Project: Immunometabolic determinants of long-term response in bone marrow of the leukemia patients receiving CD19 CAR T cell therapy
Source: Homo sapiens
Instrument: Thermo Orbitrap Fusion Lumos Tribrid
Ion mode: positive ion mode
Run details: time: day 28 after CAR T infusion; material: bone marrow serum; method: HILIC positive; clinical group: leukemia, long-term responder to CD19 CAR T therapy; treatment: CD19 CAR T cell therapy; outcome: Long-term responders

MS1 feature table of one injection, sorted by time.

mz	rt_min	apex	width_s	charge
377.1418	8.32	1.3e6	4	1
358.9962	8.32	8.2e5	3	1
212.9746	8.32	8.1e5	5	-
402.9601	8.32	6.9e5	3	-
380.9780	8.32	5.6e5	3	-
81.0447	8.32	3.8e5	70	-
126.1364	8.33	1.5e6	15	-
87.0440	8.33	4.1e5	4	-
168.0995	8.33	2.7e5	4	-
399.1238	8.33	1.9e5	3	-
166.0862	8.33	1.2e6	4	1
283.0836	8.33	3.3e5	3	-
140.0019	8.34	7.8e5	13	1
284.0095	8.34	2.0e5	8	-
202.0063	8.34	1.9e5	8	-
176.1282	8.35	1.0e6	3	1
314.0848	8.35	9.9e5	3	1
274.0922	8.35	8.4e5	3	1
336.0667	8.35	4.9e5	3	1
254.1112	8.35	3.7e5	3	-
232.1292	8.35	3.6e5	3	-
261.1446	8.36	1.4e6	3	-
283.1266	8.36	4.2e5	3	-
305.1086	8.36	2.5e5	4	-
149.0961	8.36	2.3e5	29	-
414.3005	8.36	2.0e5	3	1
327.0903	8.36	1.9e5	3	-
74.0964	8.37	1.2e6	8	-
532.2514	8.37	4.4e5	26	-
220.1333	8.37	1.8e5	28	-
333.1156	8.38	1.1e6	3	1
328.1603	8.38	8.3e5	3	-
106.0862	8.38	7.7e5	20	1
294.1339	8.38	2.0e5	28	-
248.0506	8.39	1.2e6	3	1
270.0325	8.39	4.2e5	3	-
226.0687	8.39	2.2e5	3	-
186.9954	8.40	9.9e5	8	-
140.0019	8.40	8.8e5	6	-
118.1226	8.40	3.9e5	15	-
110.0712	8.40	3.6e5	2	-
97.0760	8.40	3.0e5	16	-
180.9785	8.40	2.7e5	8	-
262.9816	8.40	2.5e5	6	-
130.0498	8.40	2.2e5	9	-
247.1667	8.41	6.1e5	65	-
268.9984	8.41	4.3e5	8	-
191.1026	8.41	3.1e5	3	-
128.9535	8.41	2.7e5	6	-
265.1772	8.41	2.6e5	82	-
120.0807	8.41	2.3e5	16	-
200.9966	8.41	2.1e5	26	-
281.1132	8.42	1.5e6	3	1
125.1073	8.42	9.4e5	9	-
325.0772	8.42	3.7e5	3	-
330.1297	8.42	2.4e5	3	-
270.0020	8.42	2.4e5	3	-
303.0954	8.42	2.2e5	3	-
223.0190	8.42	2.2e5	3	-
289.1508	8.43	7.4e5	4	-
95.0603	8.43	4.7e5	4	-
241.0673	8.43	2.2e5	2	-
200.0230	8.43	1.8e5	12	-
219.0853	8.44	8.5e5	3	-
311.1328	8.44	8.5e5	3	1
210.0171	8.44	2.4e5	2	-
152.0376	8.44	2.1e5	3	-
110.0712	8.45	1.6e6	2	-
166.0532	8.45	1.5e6	5	-
180.0769	8.45	1.0e6	3	-
188.0352	8.45	7.4e5	2	-
179.0927	8.45	4.3e5	4	-
152.0819	8.45	3.6e5	4	-
296.0661	8.46	1.6e6	3	-
515.2125	8.46	1.5e6	3	-
537.1946	8.46	1.5e6	2	-
226.0841	8.46	4.3e5	3	-
264.1190	8.46	3.2e5	3	-
189.1235	8.46	2.9e5	2	-
184.0734	8.47	1.4e6	2	-
126.1365	8.47	1.3e6	5	-
293.1457	8.47	8.9e5	4	-
259.1070	8.47	7.4e5	3	-
124.9998	8.47	6.0e5	2	-
336.0876	8.47	5.2e5	2	-
178.2882	8.47	3.7e5	5	-
86.0964	8.47	3.2e5	38	-
98.9842	8.47	2.9e5	2	-
99.0553	8.47	2.0e5	44	-
146.8311	8.47	1.9e5	3	-
131.0469	8.48	9.3e5	3	-
85.0284	8.48	3.3e5	4	-
85.0414	8.48	2.1e5	2	-
107.0604	8.48	2.0e5	6	-
102.0550	8.49	1.2e6	4	-
80.0495	8.49	1.0e6	3	-
79.0416	8.49	3.9e5	4	-
371.0472	8.49	2.2e5	6	-
170.0552	8.49	2.2e5	5	-
331.0925	8.50	7.9e5	6	-
112.0393	8.50	1.9e5	5	-
337.1095	8.51	1.7e6	5	1
315.1276	8.51	1.5e6	5	1
118.0862	8.51	8.4e5	6	-
185.0324	8.51	5.7e5	5	-
104.9923	8.51	4.9e5	2	-
147.0869	8.51	4.1e5	5	-
353.0744	8.52	3.4e5	6	-
317.1110	8.52	2.5e5	3	-
505.1604	8.52	2.3e5	4	-
84.0483	8.52	1.8e5	5	-
190.1187	8.53	1.8e6	4	1
527.1421	8.53	8.9e5	5	1
173.0921	8.53	3.9e5	4	-
295.1289	8.53	3.4e5	3	-
175.0826	8.53	2.1e5	2	-
84.0808	8.53	1.9e5	5	-
157.1699	8.53	1.9e5	9	-
83.0604	8.54	1.1e6	8	1
511.1744	8.54	4.5e5	3	1
88.0393	8.54	4.2e5	4	-
132.0655	8.54	2.0e5	4	-
533.1564	8.55	3.4e5	4	1
174.0873	8.55	2.2e5	4	-
346.1245	8.55	2.0e5	3	-
368.1064	8.55	1.8e5	3	-
126.1365	8.56	1.3e6	7	-
80.1310	8.56	8.4e5	11	-
150.0137	8.57	9.7e5	4	-
318.0650	8.57	4.6e5	4	-
277.0384	8.57	2.1e5	4	-
104.9923	8.58	1.2e6	6	-
150.0761	8.58	3.0e5	4	-
131.0532	8.59	7.8e5	6	-
125.1073	8.60	8.5e5	5	-
345.0757	8.61	9.7e5	4	1
203.0526	8.61	8.5e5	2	-
323.0939	8.61	2.9e5	4	-
251.1004	8.61	2.2e5	8	-
317.0769	8.61	1.8e5	4	-
87.0553	8.62	2.0e6	3	1
331.0602	8.62	1.4e6	3	1
106.0862	8.62	9.1e5	9	-
279.1011	8.62	4.9e5	2	-
334.1861	8.62	4.0e5	2	-
485.0952	8.62	3.0e5	3	-
499.1112	8.62	2.3e5	3	-
301.0831	8.62	2.2e5	2	-
309.0784	8.62	2.1e5	3	-
325.0430	8.62	1.8e5	3	-
332.0952	8.63	1.1e6	3	1
116.0342	8.63	7.9e5	4	-
519.1403	8.63	4.9e5	3	1
497.1587	8.63	4.5e5	3	-
354.0771	8.63	3.8e5	4	-
303.0613	8.63	3.7e5	3	-
74.0236	8.63	2.6e5	4	-
83.0604	8.64	9.1e5	8	-
124.0869	8.64	6.5e5	8	-
118.0862	8.64	6.5e5	5	-
310.1135	8.64	4.7e5	4	-
118.1226	8.64	3.8e5	5	-
274.0922	8.64	3.8e5	4	-
292.1028	8.64	2.4e5	4	-
360.1502	8.64	2.4e5	4	-
104.9923	8.65	9.8e5	4	-
170.0118	8.65	8.8e5	3	-
213.9757	8.65	7.6e5	3	-
216.0632	8.66	1.8e6	2	-
238.0452	8.66	1.5e6	2	-
260.0272	8.66	7.4e5	3	-
389.0716	8.66	3.6e5	2	-
300.1078	8.66	2.8e5	2	-
352.1203	8.66	2.7e5	5	-
195.0030	8.66	2.0e5	2	-
116.0706	8.67	1.1e6	3	1
199.0821	8.67	5.7e5	3	-
181.0584	8.67	3.1e5	3	-
141.0659	8.67	2.6e5	3	-
413.1411	8.67	2.6e5	2	-
435.1230	8.67	2.5e5	2	-
86.0600	8.67	2.1e5	6	-
395.1626	8.68	1.3e6	3	1
214.0589	8.68	1.3e6	3	1
351.1988	8.68	1.1e6	3	1
115.0866	8.68	9.8e5	3	-
70.0651	8.68	6.3e5	3	-
229.1296	8.68	5.4e5	4	-
177.1000	8.68	4.7e5	3	-
114.0550	8.68	4.6e5	3	-
389.1458	8.68	4.6e5	3	-
133.0972	8.68	2.5e5	3	-
160.0735	8.68	2.1e5	3	-
158.0926	8.68	1.9e5	3	-
417.1448	8.68	1.3e6	3	1
153.0635	8.68	1.2e6	3	1
150.0638	8.68	4.4e5	3	-
131.0815	8.68	2.1e5	3	-
251.1116	8.68	2.1e5	3	-
164.0917	8.68	1.9e5	3	-
